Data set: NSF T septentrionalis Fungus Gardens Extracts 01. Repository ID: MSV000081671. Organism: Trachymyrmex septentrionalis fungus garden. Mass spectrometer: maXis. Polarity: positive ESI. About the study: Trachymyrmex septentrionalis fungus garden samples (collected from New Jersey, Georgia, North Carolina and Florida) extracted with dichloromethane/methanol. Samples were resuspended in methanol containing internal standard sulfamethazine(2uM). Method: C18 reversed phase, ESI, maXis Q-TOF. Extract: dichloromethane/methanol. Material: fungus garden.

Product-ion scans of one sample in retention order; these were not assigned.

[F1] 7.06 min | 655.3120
1. 655.3112[28]
2. 653.3060[9]
3. 621.9110[7]
4. 600.2563[14]
5. 599.2473[84]
6. 544.1974[41]
7. 543.1886[100]
8. 487.1282[13]
9. 436.2360[8]
10. 370.1829[15]
11. 369.1796[48]
12. 343.2050[8]
13. 314.2262[9]
14. 313.1154[25]
15. 302.1383[7]
16. 283.1196[10]
17. 275.1067[8]
18. 257.0620[14]
19. 252.1937[8]
20. 227.0495[10]
21. 181.0318[12]
22. 175.0202[13]

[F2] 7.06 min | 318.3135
1. 318.3103[100]
2. 316.1987[11]
3. 316.0793[25]
4. 314.0510[9]
5. 301.1614[11]
6. 298.2101[8]
7. 273.1684[5]
8. 268.2167[7]
9. 261.0226[28]
10. 260.0176[26]
11. 257.2219[19]
12. 257.1830[10]
13. 235.2416[12]
14. 235.0784[13]
15. 226.2509[92]
16. 197.2166[7]
17. 167.9911[15]

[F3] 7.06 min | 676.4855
1. 674.3695[13]
2. 656.3043[9]
3. 621.2236[13]
4. 600.2697[9]
5. 599.2371[10]
6. 536.4748[28]
7. 535.4678[100]
8. 524.4650[13]
9. 523.4636[42]
10. 487.1398[10]
11. 427.2113[12]
12. 409.1664[20]
13. 361.1501[12]
14. 353.1739[14]
15. 313.2743[16]
16. 312.2821[12]
17. 311.2606[13]
18. 300.2471[17]
19. 300.1041[10]
20. 299.2606[14]
21. 268.2682[15]
22. 235.1950[9]

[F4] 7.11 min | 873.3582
1. 699.2557[3]
2. 549.4939[3]
3. 527.2091[6]
4. 450.1664[4]
5. 449.1737[16]
6. 448.1740[74]
7. 406.1813[7]
8. 405.1870[20]
9. 404.1832[100]
10. 244.1119[3]

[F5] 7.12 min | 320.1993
1. 318.3136[62]
2. 301.1310[18]
3. 293.1265[12]
4. 275.2293[12]
5. 274.1650[15]
6. 263.1561[16]
7. 263.1329[20]
8. 259.1980[13]
9. 255.0608[23]
10. 252.0904[12]
11. 246.1034[14]
12. 226.2495[44]
13. 226.1273[23]
14. 225.1268[28]
15. 215.1820[16]
16. 209.0980[15]
17. 197.1286[14]
18. 192.1847[14]
19. 189.0686[23]
20. 182.1089[13]
21. 180.0713[68]
22. 171.0634[100]

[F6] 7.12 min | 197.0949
1. 195.0824[8]
2. 183.0970[8]
3. 182.0743[24]
4. 181.0609[37]
5. 180.0827[8]
6. 179.9259[4]
7. 179.0839[26]
8. 178.0763[100]
9. 177.0661[10]
10. 176.0667[12]
11. 163.0592[8]

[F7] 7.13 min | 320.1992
1. 318.3132[37]
2. 287.1409[29]
3. 281.0924[12]
4. 275.1339[13]
5. 273.0836[8]
6. 272.0314[15]
7. 271.2372[9]
8. 266.1624[5]
9. 257.2180[14]
10. 240.1010[9]
11. 227.2496[13]
12. 226.2530[25]
13. 225.1247[25]
14. 222.1060[11]
15. 220.1277[10]
16. 201.1614[7]
17. 197.0891[10]
18. 180.0682[100]
19. 179.0916[17]

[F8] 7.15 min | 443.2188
1. 441.3457[7]
2. 387.1866[11]
3. 384.2008[9]
4. 382.2016[100]
5. 344.8180[8]
6. 332.1389[8]
7. 331.1297[32]
8. 290.0406[8]
9. 285.0920[9]
10. 272.0591[36]
11. 272.0271[8]
12. 267.1963[8]
13. 261.0963[8]
14. 254.2014[8]
15. 254.1707[11]
16. 229.1089[7]
17. 228.0688[29]
18. 211.0600[7]
19. 210.0577[62]
20. 191.1356[7]
21. 184.0413[16]
22. 175.0105[10]

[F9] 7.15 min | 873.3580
1. 450.1713[6]
2. 449.1747[23]
3. 448.1735[100]
4. 405.1906[7]
5. 404.1838[35]

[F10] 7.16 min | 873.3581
1. 450.1766[7]
2. 449.1770[21]
3. 448.1733[100]
4. 404.1850[12]

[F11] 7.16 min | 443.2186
1. 435.1802[6]
2. 427.3658[8]
3. 406.1300[7]
4. 387.0939[8]
5. 384.2124[6]
6. 383.3564[8]
7. 383.2074[12]
8. 382.2037[49]
9. 366.1605[7]
10. 331.1295[7]
11. 298.1032[11]
12. 290.0581[8]
13. 284.0359[10]
14. 275.0666[7]
15. 274.0565[9]
16. 273.0599[11]
17. 272.0551[100]
18. 247.2173[9]
19. 228.0680[11]
20. 210.0649[12]
21. 180.0723[8]
22. 172.0402[9]

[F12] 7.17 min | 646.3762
1. 643.3804[9]
2. 630.3505[40]
3. 629.3519[52]
4. 541.1522[5]
5. 483.2954[21]
6. 448.1728[13]
7. 434.7670[6]
8. 433.9670[6]
9. 402.2137[22]
10. 401.2120[100]
11. 372.1021[5]
12. 327.2270[5]
13. 273.1730[5]
14. 271.1497[6]
15. 271.0927[5]
16. 256.1608[11]
17. 255.1585[23]
18. 229.1478[5]
19. 221.1318[6]
20. 219.1888[6]
21. 211.1287[30]
22. 173.0822[24]

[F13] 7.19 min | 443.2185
1. 409.3376[8]
2. 393.1949[11]
3. 384.2005[8]
4. 383.2032[26]
5. 382.2019[49]
6. 353.1080[5]
7. 299.1901[6]
8. 274.0487[7]
9. 273.0566[8]
10. 272.0564[100]
11. 270.0881[6]
12. 262.0955[7]
13. 256.0636[6]
14. 254.1712[15]
15. 236.0110[5]
16. 229.0712[14]
17. 228.0709[30]
18. 211.0610[13]
19. 210.0577[45]
20. 188.1040[5]
21. 184.0419[11]
22. 172.0362[7]

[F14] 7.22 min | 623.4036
1. 566.2257[11]
2. 565.2072[18]
3. 553.3274[6]
4. 509.1432[10]
5. 463.2899[7]
6. 393.0837[5]
7. 377.0522[4]
8. 375.1913[7]
9. 371.1646[3]
10. 358.1799[3]
11. 357.1714[17]
12. 342.2115[25]
13. 341.2079[100]
14. 339.1580[6]
15. 337.0242[11]
16. 324.2028[16]
17. 323.1964[43]
18. 314.1853[4]
19. 313.1859[8]
20. 301.2147[4]
21. 255.2121[3]
22. 191.1033[3]

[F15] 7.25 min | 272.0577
1. 270.3162[31]
2. 265.1296[23]
3. 264.0250[13]
4. 257.1721[13]
5. 255.2120[14]
6. 254.2448[10]
7. 236.0022[10]
8. 231.1243[16]
9. 227.9995[13]
10. 227.1399[40]
11. 217.2032[11]
12. 215.1371[12]
13. 214.1295[100]
14. 213.1260[49]
15. 212.1096[14]
16. 211.1049[22]
17. 209.9968[11]
18. 201.1598[15]
19. 190.0765[13]
20. 186.1672[12]
21. 186.1296[16]
22. 171.1101[17]

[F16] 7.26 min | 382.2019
1. 380.3285[31]
2. 365.1781[13]
3. 340.1456[9]
4. 339.1494[10]
5. 329.2043[11]
6. 297.0216[9]
7. 276.1622[11]
8. 271.1261[10]
9. 266.9723[12]
10. 252.1396[9]
11. 236.0850[9]
12. 233.0950[100]
13. 232.1141[11]
14. 231.0813[9]
15. 228.0687[9]
16. 219.1143[10]
17. 215.0848[98]
18. 210.1112[12]
19. 210.0683[10]
20. 205.0972[14]
21. 192.0887[11]
22. 174.1399[12]

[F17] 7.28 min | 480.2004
1. 480.2061[13]
2. 478.4287[12]
3. 473.0486[12]
4. 429.1678[12]
5. 420.1625[16]
6. 419.3114[12]
7. 405.1969[14]
8. 404.1856[100]
9. 382.1975[12]
10. 378.2037[15]
11. 377.2325[17]
12. 359.1260[12]
13. 339.1544[12]
14. 311.1252[12]
15. 265.1281[11]
16. 243.0648[14]
17. 227.1083[11]
18. 214.0521[12]
19. 211.0579[16]
20. 210.0545[22]
21. 196.9474[14]
22. 184.0431[22]

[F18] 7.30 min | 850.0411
1. 809.0076[17]
2. 807.9963[100]
3. 640.4095[3]
4. 575.4906[5]
5. 543.9869[3]
6. 495.2259[3]
7. 480.2042[4]
8. 449.1821[5]
9. 448.1718[20]
10. 426.2059[5]
11. 424.2559[6]

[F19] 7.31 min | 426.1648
1. 426.1602[17]
2. 346.0812[5]
3. 345.0895[29]
4. 344.0870[100]
5. 329.0737[30]
6. 316.0914[37]
7. 313.2029[4]
8. 301.0804[19]
9. 299.0632[19]
10. 264.0067[8]
11. 263.0148[10]
12. 262.0090[69]
13. 260.1830[4]
14. 259.1724[9]
15. 246.9988[31]
16. 235.0172[8]
17. 234.0138[61]
18. 220.0057[5]
19. 219.0054[52]
20. 218.0401[5]
21. 207.0102[7]
22. 194.0625[5]

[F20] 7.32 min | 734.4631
1. 734.4634[18]
2. 543.3121[9]
3. 535.4606[10]
4. 523.4669[11]
5. 457.2753[13]
6. 440.2651[10]
7. 439.2713[16]
8. 357.1877[23]
9. 353.2025[15]
10. 339.1703[13]
11. 329.2264[20]
12. 321.1648[11]
13. 315.1515[9]
14. 311.2592[10]
15. 311.2187[26]
16. 275.1745[10]
17. 261.1683[17]
18. 247.1572[10]
19. 229.1424[73]
20. 212.1353[24]
21. 211.1324[100]
22. 193.1069[10]

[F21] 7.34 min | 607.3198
1. 605.4176[5]
2. 316.1570[19]
3. 315.1550[100]
4. 245.0767[54]

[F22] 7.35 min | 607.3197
1. 605.4255[6]
2. 316.1583[23]
3. 315.2272[4]
4. 315.1544[100]
5. 252.2403[3]
6. 245.0764[42]

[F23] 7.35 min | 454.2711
1. 393.0911[3]
2. 337.1691[3]
3. 327.1870[3]
4. 324.1757[3]
5. 246.1131[3]
6. 240.1438[19]
7. 239.1412[100]
8. 238.1022[14]
9. 213.1280[4]

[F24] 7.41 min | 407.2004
1. 407.1982[19]
2. 405.2414[12]
3. 350.1545[11]
4. 346.2222[11]
5. 331.0261[11]
6. 330.1586[14]
7. 329.1504[40]
8. 304.2355[13]
9. 303.1398[100]
10. 252.1081[13]
11. 251.1048[100]
12. 249.0346[12]
13. 242.1475[13]
14. 242.0747[11]
15. 240.1827[16]
16. 240.1409[11]
17. 239.1431[50]
18. 226.0994[11]
19. 225.0901[31]
20. 225.0486[15]
21. 191.1427[60]
22. 173.0606[18]

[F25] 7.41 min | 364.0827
1. 364.0819[88]
2. 359.1378[11]
3. 340.3168[8]
4. 287.0413[24]
5. 286.0335[100]
6. 284.2620[10]
7. 261.0240[13]
8. 260.0208[96]
9. 247.1063[7]
10. 236.2003[29]
11. 234.1255[7]
12. 232.0861[7]
13. 231.0809[7]
14. 229.0989[10]
15. 228.0904[7]
16. 226.0594[7]
17. 199.0450[9]
18. 197.0978[11]
19. 185.1313[7]
20. 183.0776[20]
21. 182.0670[7]
22. 168.9976[11]

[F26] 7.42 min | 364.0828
1. 364.0826[31]
2. 360.1358[13]
3. 346.1253[13]
4. 321.3297[13]
5. 297.0326[13]
6. 286.0354[69]
7. 283.2691[13]
8. 280.1297[14]
9. 261.0250[17]
10. 260.0211[45]
11. 238.2056[16]
12. 237.2054[19]
13. 236.1997[100]
14. 231.1063[17]
15. 231.0878[15]
16. 218.1871[29]
17. 215.0820[14]
18. 201.0603[15]
19. 183.0827[14]
20. 177.0720[17]
21. 173.0514[21]
22. 166.9896[13]

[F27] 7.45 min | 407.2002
1. 407.1964[22]
2. 405.3243[10]
3. 348.2628[10]
4. 347.2397[10]
5. 329.2444[14]
6. 329.1539[21]
7. 327.1699[12]
8. 321.1642[11]
9. 317.1709[12]
10. 304.1427[16]
11. 303.1341[100]
12. 294.1881[13]
13. 289.2634[11]
14. 285.2097[10]
15. 283.1961[9]
16. 273.1681[9]
17. 251.1086[84]
18. 225.0888[24]
19. 210.0452[10]
20. 208.1118[12]
21. 208.0878[13]
22. 191.1429[10]

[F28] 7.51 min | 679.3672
1. 679.3654[100]
2. 659.4585[1]
3. 619.3508[1]
4. 537.4855[2]
5. 536.4854[3]
6. 535.4727[8]
7. 524.4709[2]
8. 523.4692[3]
9. 509.4594[1]
10. 378.2367[1]
11. 377.2416[1]
12. 376.2423[2]
13. 339.2466[1]
14. 300.2621[1]
15. 299.2596[2]
16. 285.2433[2]
17. 284.2677[1]
18. 283.2632[5]
19. 280.2629[1]
20. 268.2610[1]
21. 230.1468[1]
22. 219.2122[1]

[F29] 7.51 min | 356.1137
1. 356.1152[100]
2. 336.2185[8]
3. 331.2187[10]
4. 317.1978[8]
5. 302.0604[11]
6. 301.0585[17]
7. 300.0483[53]
8. 290.1102[8]
9. 287.1424[15]
10. 268.0707[11]
11. 267.0725[30]
12. 266.0548[8]
13. 258.0918[8]
14. 246.1098[7]
15. 227.0785[7]
16. 223.1488[7]
17. 190.1322[10]
18. 189.1321[32]
19. 179.9968[7]
20. 176.1427[11]
21. 176.1159[8]
22. 175.1129[19]

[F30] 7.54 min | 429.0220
1. 264.0317[8]
2. 263.0375[14]
3. 262.0361[100]
4. 234.0405[4]
5. 167.9940[10]
